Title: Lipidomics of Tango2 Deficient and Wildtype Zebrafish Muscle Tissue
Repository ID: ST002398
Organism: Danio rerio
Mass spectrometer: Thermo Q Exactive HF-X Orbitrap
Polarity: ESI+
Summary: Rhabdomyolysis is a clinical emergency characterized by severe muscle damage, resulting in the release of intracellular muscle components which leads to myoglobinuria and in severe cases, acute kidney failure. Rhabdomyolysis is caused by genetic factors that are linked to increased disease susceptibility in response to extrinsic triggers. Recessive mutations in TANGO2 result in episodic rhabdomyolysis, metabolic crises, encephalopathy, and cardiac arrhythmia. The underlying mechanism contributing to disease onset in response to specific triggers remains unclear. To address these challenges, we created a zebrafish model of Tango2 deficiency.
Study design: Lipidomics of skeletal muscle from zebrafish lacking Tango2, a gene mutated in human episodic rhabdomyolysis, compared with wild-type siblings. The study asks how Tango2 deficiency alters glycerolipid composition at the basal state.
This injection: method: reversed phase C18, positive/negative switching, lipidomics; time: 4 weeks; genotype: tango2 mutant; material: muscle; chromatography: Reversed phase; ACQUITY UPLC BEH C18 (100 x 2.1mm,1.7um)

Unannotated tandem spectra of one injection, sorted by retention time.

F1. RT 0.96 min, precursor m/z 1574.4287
Dominant: 149.0456 167.0555 221.0848 225.0430 239.0956 285.0107 299.0625 355.0695 359.0289 360.0299

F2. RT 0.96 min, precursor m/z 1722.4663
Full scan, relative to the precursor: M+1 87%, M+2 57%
Dominant: 149.0450 167.0558 221.0849 225.0433 239.0953 285.0105 299.0620 355.0703 359.0294
Intermediate: 240.0968

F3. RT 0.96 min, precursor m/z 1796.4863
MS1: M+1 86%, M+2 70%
Dominant: 149.0455 167.0559 216.7722 221.0848 225.0431 239.0956 285.0094 299.0617 355.0713 359.0287

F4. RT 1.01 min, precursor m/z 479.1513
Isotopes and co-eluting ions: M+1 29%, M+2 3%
Dominant: 97.0112
Intermediate: 479.1520
Minor: 215.5771

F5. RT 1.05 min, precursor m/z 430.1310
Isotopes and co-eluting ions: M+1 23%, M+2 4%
Dominant: 97.0112
Intermediate: 430.1314

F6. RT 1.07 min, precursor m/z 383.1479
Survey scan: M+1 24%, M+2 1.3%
Dominant: 343.1355 383.1479
Intermediate: 363.1416
Minor: 60.9184 81.0705 210.0907 360.0285

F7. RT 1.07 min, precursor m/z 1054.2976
Dominant: 73.0475 91.0579 167.0556 221.0846 225.0431 239.0951 285.0099 299.0621 355.0700 359.0287

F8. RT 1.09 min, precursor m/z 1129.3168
Dominant: 91.0579 167.0556 225.0432 239.0953 285.0097 299.0623 300.0627 355.0705 356.0710 359.0290

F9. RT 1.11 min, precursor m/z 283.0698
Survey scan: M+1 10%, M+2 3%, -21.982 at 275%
Dominant: 283.0701
Minor: 282.2794

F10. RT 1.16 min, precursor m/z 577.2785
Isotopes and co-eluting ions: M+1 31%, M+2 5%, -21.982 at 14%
Dominant: 577.2789
Intermediate: 142.9388
Minor: 215.1280 217.2451 217.2679 283.0713 457.3270

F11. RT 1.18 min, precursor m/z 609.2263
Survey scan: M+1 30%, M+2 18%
Dominant: 609.2267
Minor: 174.8868 217.7276

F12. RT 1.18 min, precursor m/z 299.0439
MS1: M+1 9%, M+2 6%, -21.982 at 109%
Dominant: 299.0440
Minor: 215.6550

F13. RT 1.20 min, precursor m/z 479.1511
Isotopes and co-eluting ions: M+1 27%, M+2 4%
Dominant: 97.0111
Intermediate: 479.1507

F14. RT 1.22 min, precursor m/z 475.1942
Dominant: 475.3395

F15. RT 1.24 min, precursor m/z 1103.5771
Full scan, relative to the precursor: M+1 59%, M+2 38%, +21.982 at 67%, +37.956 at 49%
Dominant: 491.3138
Intermediate: 473.3033
Minor: 571.2675 593.2491 609.2237

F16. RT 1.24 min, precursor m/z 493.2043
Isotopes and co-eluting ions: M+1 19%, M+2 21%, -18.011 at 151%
Dominant: 97.0112 213.0525 271.0941 285.1104 287.0887 345.1313 419.1689 493.2107
Intermediate: 139.0156 227.0694

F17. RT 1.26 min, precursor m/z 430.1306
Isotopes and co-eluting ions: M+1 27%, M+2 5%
Dominant: 97.0112
Intermediate: 216.1232 430.1316
Minor: 123.1170

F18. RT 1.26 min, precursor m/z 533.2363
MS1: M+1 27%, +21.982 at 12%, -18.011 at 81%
Dominant: 123.0422 139.0159 197.0578 213.0532 271.0947 287.0897 327.1209 533.2320
Intermediate: 345.1306 459.2011

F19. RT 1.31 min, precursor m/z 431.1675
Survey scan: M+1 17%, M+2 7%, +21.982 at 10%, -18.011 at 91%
Dominant: 97.0111 98.0149
Intermediate: 216.1232 225.0530 271.0944 299.0886 431.1687
Minor: 123.1169 156.0768 217.1265

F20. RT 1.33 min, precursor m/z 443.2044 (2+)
Dominant: 123.0422 137.0574 139.0159 197.0579 215.8148 215.8411 239.0678 271.0955 311.1240 369.1706

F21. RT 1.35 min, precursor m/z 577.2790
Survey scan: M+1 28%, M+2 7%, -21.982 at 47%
Dominant: 577.2783
Intermediate: 142.9388
Minor: 102.0918 149.0239 158.9122 202.1076 215.1311 457.3305

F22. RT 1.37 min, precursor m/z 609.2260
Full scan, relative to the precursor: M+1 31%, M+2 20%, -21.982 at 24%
Dominant: 609.2262
Minor: 174.8864 271.0938 301.6826

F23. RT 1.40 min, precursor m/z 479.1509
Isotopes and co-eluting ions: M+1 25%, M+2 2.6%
Dominant: 97.0112
Intermediate: 479.1514

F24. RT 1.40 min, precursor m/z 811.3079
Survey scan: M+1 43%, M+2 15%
Dominant: 425.1359
Intermediate: 60.9127 60.9157 132.0772 184.0739 301.6837 409.1616 508.9258 702.2180 734.6708

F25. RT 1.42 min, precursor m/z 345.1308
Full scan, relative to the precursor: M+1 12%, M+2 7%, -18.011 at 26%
Dominant: 213.0526 271.0944 345.1305
Intermediate: 139.0152 197.0781 199.0374 241.2363 301.6822
Minor: 212.9575 240.2330

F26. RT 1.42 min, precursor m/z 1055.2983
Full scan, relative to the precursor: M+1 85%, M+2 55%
Dominant: 73.0475 91.0579 167.0556 225.0431 239.0951 299.0622 300.0631 355.0700 356.0712 359.0291

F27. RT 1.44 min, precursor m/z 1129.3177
Dominant: 91.0580 167.0556 225.0433 239.0951 285.0100 299.0622 355.0699 356.0712 359.0291 360.0292

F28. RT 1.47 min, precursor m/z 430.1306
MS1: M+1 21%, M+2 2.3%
Dominant: 97.0112
Intermediate: 430.1317
Minor: 215.1037

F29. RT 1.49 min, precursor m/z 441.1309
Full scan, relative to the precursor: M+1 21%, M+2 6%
Dominant: 123.1167 441.1276
Intermediate: 132.9263 177.8187 354.1443 411.4098

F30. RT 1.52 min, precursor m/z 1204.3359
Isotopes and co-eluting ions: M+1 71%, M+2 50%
Dominant: 91.0580 167.0558 221.0845 225.0430 239.0953 299.0623 300.0625 355.0701 359.0289 360.0294

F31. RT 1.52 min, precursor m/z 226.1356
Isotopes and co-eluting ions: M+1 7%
Dominant: 226.1357
Minor: 81.0706 83.0861 95.0859 100.1125 151.0883 163.1486 180.1749 208.1253 218.7607

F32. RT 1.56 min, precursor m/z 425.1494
Dominant: 216.1095
Intermediate: 64.9812 90.0386 99.0513 143.1826 161.9785 257.0483 285.9362 299.3706

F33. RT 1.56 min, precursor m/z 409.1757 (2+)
Dominant: 217.2939 289.1043 317.2476

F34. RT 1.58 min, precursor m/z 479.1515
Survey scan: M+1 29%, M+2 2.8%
Dominant: 97.0112
Intermediate: 479.1521
Minor: 216.4194

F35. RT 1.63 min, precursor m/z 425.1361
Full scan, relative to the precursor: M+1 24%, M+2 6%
Dominant: 60.9192 123.1175 125.8636 184.1342 268.1880 332.2668 384.7326

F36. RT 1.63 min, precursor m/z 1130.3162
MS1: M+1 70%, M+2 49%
Dominant: 91.0580 149.0452 167.0556 225.0434 239.0952 285.0098 299.0622 300.0623 355.0703 359.0291

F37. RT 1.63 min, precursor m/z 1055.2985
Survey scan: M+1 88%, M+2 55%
Dominant: 73.0475 91.0580 167.0558 225.0432 239.0952 299.0620 300.0627 355.0703 356.0703 359.0293

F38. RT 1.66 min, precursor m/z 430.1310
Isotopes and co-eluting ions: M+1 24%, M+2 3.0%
Dominant: 97.0112
Intermediate: 430.1318

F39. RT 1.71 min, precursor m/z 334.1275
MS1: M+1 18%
Dominant: 294.1151 314.1212 334.1275
Minor: 67.0550 81.0704 93.0704 95.0861 109.1015 121.1014 274.1088

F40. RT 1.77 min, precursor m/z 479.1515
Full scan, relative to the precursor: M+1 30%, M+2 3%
Dominant: 97.0112
Intermediate: 479.1518
Minor: 146.9822

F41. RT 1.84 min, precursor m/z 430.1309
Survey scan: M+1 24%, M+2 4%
Dominant: 97.0112
Intermediate: 430.1315

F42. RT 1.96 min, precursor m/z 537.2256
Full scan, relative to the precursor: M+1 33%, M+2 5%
Dominant: 537.2321
Intermediate: 60.9188 104.1077 105.0707 123.1180 184.0751 481.1570
Minor: 92.8631

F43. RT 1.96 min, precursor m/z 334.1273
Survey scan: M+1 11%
Dominant: 294.1151 314.1214 334.1277
Minor: 67.0550 81.0705 93.0705 95.0861 119.0858 121.1014 274.1089

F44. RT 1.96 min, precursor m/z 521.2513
Dominant: 184.0736 185.0771 186.0780 521.2516
Intermediate: 86.0970 162.9559 187.0813
Minor: 87.1003 104.1076 125.0000

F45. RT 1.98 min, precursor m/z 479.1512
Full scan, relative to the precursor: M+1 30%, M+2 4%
Dominant: 97.0112
Intermediate: 479.1519

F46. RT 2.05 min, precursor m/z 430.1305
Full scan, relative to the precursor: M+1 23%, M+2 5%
Dominant: 97.0112
Intermediate: 430.1315

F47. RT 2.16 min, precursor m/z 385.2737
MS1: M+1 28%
Dominant: 67.0549 79.0548 81.0705 91.0548 93.0704 95.0861 105.0704 107.0860 119.0858 385.2730

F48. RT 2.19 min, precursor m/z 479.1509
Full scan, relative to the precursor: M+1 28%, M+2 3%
Dominant: 97.0112
Intermediate: 479.1523

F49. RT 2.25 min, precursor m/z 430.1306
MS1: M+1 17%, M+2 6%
Dominant: 97.0112
Intermediate: 430.1324
Minor: 215.1249

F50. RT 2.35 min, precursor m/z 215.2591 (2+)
Dominant: 119.0859 131.0856 141.0698 145.1013 159.1173 173.1327 173.9910 183.0805 187.1803 219.0530

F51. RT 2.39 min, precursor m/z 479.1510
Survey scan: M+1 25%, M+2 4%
Dominant: 97.0112
Intermediate: 104.1075 479.1523

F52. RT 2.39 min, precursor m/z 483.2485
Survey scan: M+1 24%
Dominant: 146.9819 184.0736 185.0771 337.2739
Intermediate: 86.0971 483.2497
Minor: 67.0550 81.0705 95.0861 359.2556

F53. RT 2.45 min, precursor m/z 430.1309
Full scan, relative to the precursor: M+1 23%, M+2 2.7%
Dominant: 97.0112
Intermediate: 430.1321
Minor: 215.1445

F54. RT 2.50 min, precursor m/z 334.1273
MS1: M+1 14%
Dominant: 294.1150 314.1212 334.1275
Minor: 81.0705 95.0859 109.1014 216.8878 274.1090

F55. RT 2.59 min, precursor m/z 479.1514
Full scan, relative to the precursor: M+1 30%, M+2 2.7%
Dominant: 97.0112
Intermediate: 479.1517

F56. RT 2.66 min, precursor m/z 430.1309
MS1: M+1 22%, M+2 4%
Dominant: 97.0112
Intermediate: 430.1320

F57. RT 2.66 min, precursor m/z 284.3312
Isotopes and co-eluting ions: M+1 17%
Dominant: 284.3312
Minor: 60.0815

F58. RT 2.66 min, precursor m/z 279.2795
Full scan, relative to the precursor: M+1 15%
Dominant: 279.2798
Minor: 95.0862 109.1016 201.0463 219.0571

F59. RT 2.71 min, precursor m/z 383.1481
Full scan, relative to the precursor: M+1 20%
Dominant: 343.1356 383.1481
Intermediate: 327.0785 363.1419
Minor: 57.0705 81.0707 115.0870 181.1223 210.0901 215.7649

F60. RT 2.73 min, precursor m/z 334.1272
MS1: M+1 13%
Dominant: 294.1151 314.1213 334.1276
Minor: 81.0705 95.0862 109.1016 216.8845 274.1081 317.2930

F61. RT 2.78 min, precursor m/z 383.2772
Dominant: 343.1356 363.1421 383.2773
Intermediate: 99.0634 309.2401
Minor: 81.0529 81.0705 210.0900 327.0776 344.1408

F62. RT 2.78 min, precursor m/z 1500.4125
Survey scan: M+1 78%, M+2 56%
Dominant: 104.1074 167.0556 221.0847 225.0431 239.0954 285.0102 299.0624 355.0715 356.0707 359.0286

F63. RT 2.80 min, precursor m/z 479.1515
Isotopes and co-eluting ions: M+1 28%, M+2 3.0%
Dominant: 97.0112
Intermediate: 479.1523
Minor: 215.3724

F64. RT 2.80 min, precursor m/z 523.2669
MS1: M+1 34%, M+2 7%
Dominant: 523.2673
Minor: 104.1074 105.1104 184.0739 185.0772 186.0784 289.1058 359.1814 375.1789

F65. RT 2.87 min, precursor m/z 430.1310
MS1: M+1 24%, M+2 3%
Dominant: 97.0112
Intermediate: 430.1313

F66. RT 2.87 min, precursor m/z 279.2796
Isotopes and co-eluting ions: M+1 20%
Dominant: 279.2798
Minor: 201.0475 219.0569

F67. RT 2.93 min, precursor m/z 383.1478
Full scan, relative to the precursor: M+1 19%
Dominant: 343.1356 383.1485
Intermediate: 309.2403 363.1420
Minor: 81.0529 81.0705 99.0634 109.1017 210.0905 327.0798

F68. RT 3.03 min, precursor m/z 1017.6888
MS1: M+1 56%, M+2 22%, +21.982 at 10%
Dominant: 184.0736
Intermediate: 496.3406 522.3569
Minor: 86.0970 104.1074

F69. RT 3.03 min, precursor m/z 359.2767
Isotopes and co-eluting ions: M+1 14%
Dominant: 359.2774
Intermediate: 99.0633 240.2325 285.2404
Minor: 63.0424 73.0473 81.0529 183.0810

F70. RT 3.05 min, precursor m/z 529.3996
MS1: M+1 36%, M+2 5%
Dominant: 184.0736
Intermediate: 86.0971
Minor: 104.1076 215.0810 215.1078 340.2926 388.2931 470.2934

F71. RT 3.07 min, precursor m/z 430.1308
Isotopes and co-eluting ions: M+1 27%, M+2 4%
Dominant: 97.0112
Intermediate: 430.1319
Minor: 215.9874

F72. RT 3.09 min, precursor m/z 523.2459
Dominant: 184.0736
Intermediate: 86.0971 185.0772
Minor: 125.0002 523.2478

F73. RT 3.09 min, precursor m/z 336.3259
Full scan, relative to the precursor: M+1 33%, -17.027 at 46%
Dominant: 69.0706 81.0705 83.0862 95.0861 97.1017 109.1016 149.0964 301.2896 319.3001 336.3303

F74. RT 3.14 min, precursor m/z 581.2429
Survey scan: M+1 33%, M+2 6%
Dominant: 57.0707 337.0240 393.0867 469.1181 525.1810 581.2433
Intermediate: 83.0498 147.1171 184.0737 239.0471

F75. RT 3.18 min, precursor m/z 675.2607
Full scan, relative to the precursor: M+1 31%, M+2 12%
Dominant: 184.0736 675.2650
Intermediate: 128.9348 133.1453 162.1362 315.8798 397.2866 549.2915 653.7192

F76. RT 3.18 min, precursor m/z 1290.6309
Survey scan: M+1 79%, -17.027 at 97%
Dominant: 525.1811 581.2437 637.3063
Intermediate: 104.1074 337.0241 393.0868
Minor: 184.0740 469.1200 706.4346

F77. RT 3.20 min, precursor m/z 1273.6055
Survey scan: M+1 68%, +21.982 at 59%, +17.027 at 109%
Dominant: 525.1811 581.2439 637.3066
Intermediate: 337.0238 393.0867 469.1177
Minor: 147.1169 239.0475

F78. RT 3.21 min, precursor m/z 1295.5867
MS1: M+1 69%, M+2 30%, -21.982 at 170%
Dominant: 659.2883

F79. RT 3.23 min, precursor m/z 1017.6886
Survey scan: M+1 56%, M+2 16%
Dominant: 184.0736
Intermediate: 104.1074 496.3406 522.3557
Minor: 86.0969 478.3293

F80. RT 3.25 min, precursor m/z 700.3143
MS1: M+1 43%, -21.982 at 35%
Dominant: 659.2883
Intermediate: 184.0736

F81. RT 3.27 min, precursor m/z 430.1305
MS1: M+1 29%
Dominant: 97.0112
Intermediate: 430.1317
Minor: 215.9750

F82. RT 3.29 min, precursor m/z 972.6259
Dominant: 525.1813 581.2440 637.3063
Intermediate: 337.0243 393.0871 469.1198 582.2476 638.3102
Minor: 104.1075 526.1887

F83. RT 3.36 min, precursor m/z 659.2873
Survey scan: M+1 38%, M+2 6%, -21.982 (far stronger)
Dominant: 659.2883
Minor: 98.9036 184.0745 202.1368 271.0168 304.7487 323.9032 391.1652 464.9469 557.7960

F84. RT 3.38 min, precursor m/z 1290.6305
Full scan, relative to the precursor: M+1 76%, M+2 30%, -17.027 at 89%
Dominant: 525.1810 581.2438 637.3066
Intermediate: 337.0254 393.0875
Minor: 469.1189

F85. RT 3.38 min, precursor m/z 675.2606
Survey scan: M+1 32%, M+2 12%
Dominant: 184.0735 675.2635
Intermediate: 110.8762 149.8063 263.9884

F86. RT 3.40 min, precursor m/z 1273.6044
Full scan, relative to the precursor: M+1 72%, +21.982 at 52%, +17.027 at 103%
Dominant: 525.1813 581.2438 637.3063
Intermediate: 337.0241 393.0868 469.1195
Minor: 147.1173 239.0472

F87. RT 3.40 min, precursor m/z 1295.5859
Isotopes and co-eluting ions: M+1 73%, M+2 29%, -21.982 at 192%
Dominant: 659.2880

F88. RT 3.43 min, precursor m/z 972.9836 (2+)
Dominant: 525.1814 581.2437 582.2473 637.3064 638.3096
Intermediate: 393.0873 526.1841
Minor: 337.0239 469.1187 639.3115

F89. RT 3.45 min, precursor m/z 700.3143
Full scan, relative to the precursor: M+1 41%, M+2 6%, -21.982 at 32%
Dominant: 659.2883
Intermediate: 215.1049 215.1293
Minor: 184.0740

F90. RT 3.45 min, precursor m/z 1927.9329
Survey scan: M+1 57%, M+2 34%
Dominant: 525.1811 581.2437 582.2467 637.3063 638.3098
Intermediate: 337.0243 393.0869 526.1843
Minor: 469.1175

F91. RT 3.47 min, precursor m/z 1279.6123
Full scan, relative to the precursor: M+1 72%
Dominant: 643.3144 661.3252
Minor: 215.9438 642.3128 660.3262 1279.6107

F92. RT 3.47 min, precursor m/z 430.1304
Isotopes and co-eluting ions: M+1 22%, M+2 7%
Dominant: 97.0112
Intermediate: 430.1322

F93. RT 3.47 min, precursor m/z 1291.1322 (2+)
Dominant: 581.2438 637.3062 638.3094
Intermediate: 393.0868 525.1812 582.2470
Minor: 526.1846

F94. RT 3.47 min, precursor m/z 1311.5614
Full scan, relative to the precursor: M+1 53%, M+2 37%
Dominant: 675.2598
Intermediate: 104.1076 659.2906
Minor: 184.0740 397.7808 409.3032 504.8749 676.2628 701.6639

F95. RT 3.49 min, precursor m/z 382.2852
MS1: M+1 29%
Dominant: 382.2857
Minor: 313.2280 343.1355 353.2576 363.1414

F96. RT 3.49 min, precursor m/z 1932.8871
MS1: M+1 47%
Dominant: 659.2882 660.2915

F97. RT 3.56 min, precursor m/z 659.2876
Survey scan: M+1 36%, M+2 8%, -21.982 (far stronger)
Dominant: 659.2883
Minor: 94.8547 184.0743 622.3803

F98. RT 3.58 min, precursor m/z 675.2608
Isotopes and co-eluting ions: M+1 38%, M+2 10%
Dominant: 60.9250 184.0735 675.2657
Intermediate: 155.1174 181.8966 240.0257

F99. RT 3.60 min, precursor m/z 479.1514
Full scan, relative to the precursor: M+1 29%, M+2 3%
Dominant: 97.0112
Intermediate: 479.1518

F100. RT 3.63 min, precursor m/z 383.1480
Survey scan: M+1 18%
Dominant: 343.1356 383.1481
Intermediate: 363.1417
Minor: 81.0704 291.2309 313.2280 353.2559

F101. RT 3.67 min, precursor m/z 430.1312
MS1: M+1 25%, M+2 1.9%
Dominant: 97.0112
Intermediate: 430.1316

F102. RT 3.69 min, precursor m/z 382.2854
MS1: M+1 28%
Dominant: 382.2856
Intermediate: 343.1355
Minor: 217.8958 313.2275 353.2580 359.0283 363.1417

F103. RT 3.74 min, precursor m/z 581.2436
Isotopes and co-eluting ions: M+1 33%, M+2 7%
Dominant: 57.0706 337.0241 393.0868 469.1182 525.1811 581.2433
Intermediate: 83.0497 147.1170 239.0472 413.0552

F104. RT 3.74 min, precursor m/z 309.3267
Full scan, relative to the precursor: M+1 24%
Dominant: 309.3271
Minor: 215.5309

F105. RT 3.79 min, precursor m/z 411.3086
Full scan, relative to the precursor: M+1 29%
Dominant: 411.3084
Intermediate: 337.2715
Minor: 63.0423 81.0528 99.0634 216.1137 216.1400

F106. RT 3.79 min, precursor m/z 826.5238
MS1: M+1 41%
Dominant: 184.0736
Intermediate: 86.0971
Minor: 125.0001

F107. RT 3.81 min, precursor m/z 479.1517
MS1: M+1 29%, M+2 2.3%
Dominant: 97.0112
Intermediate: 479.1513
Minor: 215.5869

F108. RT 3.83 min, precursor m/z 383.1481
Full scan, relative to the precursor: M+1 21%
Dominant: 343.1356 383.1482
Intermediate: 363.1420
Minor: 81.0705 109.1018 210.0903 327.0779 360.0295

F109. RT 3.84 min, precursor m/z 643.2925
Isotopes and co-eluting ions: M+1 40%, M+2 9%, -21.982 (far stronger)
Dominant: 643.2938
Minor: 57.0707 60.9182 89.0603 123.0427 252.2251 298.0345 375.1712 391.1662 574.5543

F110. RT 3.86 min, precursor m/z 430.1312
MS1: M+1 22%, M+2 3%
Dominant: 97.0112
Intermediate: 430.1317

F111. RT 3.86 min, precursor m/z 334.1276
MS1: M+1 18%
Dominant: 294.1153 314.1216 334.1269
Minor: 216.8891 274.1093

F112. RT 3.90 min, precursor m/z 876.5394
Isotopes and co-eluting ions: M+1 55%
Dominant: 184.0736
Intermediate: 86.0970
Minor: 125.0001

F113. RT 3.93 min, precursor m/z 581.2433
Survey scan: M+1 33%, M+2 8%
Dominant: 57.0707 337.0241 393.0868 469.1180 525.1811 581.2437
Intermediate: 83.0498 147.1172 239.0472 413.0548

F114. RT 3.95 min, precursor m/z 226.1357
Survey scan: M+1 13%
Dominant: 226.1359
Minor: 95.0858 151.0884 184.0736 208.1251 218.7897

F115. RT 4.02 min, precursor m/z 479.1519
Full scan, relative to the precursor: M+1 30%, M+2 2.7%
Dominant: 97.0112
Intermediate: 479.1523
Minor: 215.5200

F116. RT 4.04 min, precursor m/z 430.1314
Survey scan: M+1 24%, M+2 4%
Dominant: 97.0112
Intermediate: 430.1317

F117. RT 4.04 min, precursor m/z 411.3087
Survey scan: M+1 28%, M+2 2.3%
Dominant: 411.3086
Intermediate: 337.2718
Minor: 60.9212 81.0529 99.0633 301.6794 393.2969

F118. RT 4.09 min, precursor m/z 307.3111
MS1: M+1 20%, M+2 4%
Dominant: 307.3111
Minor: 215.3103
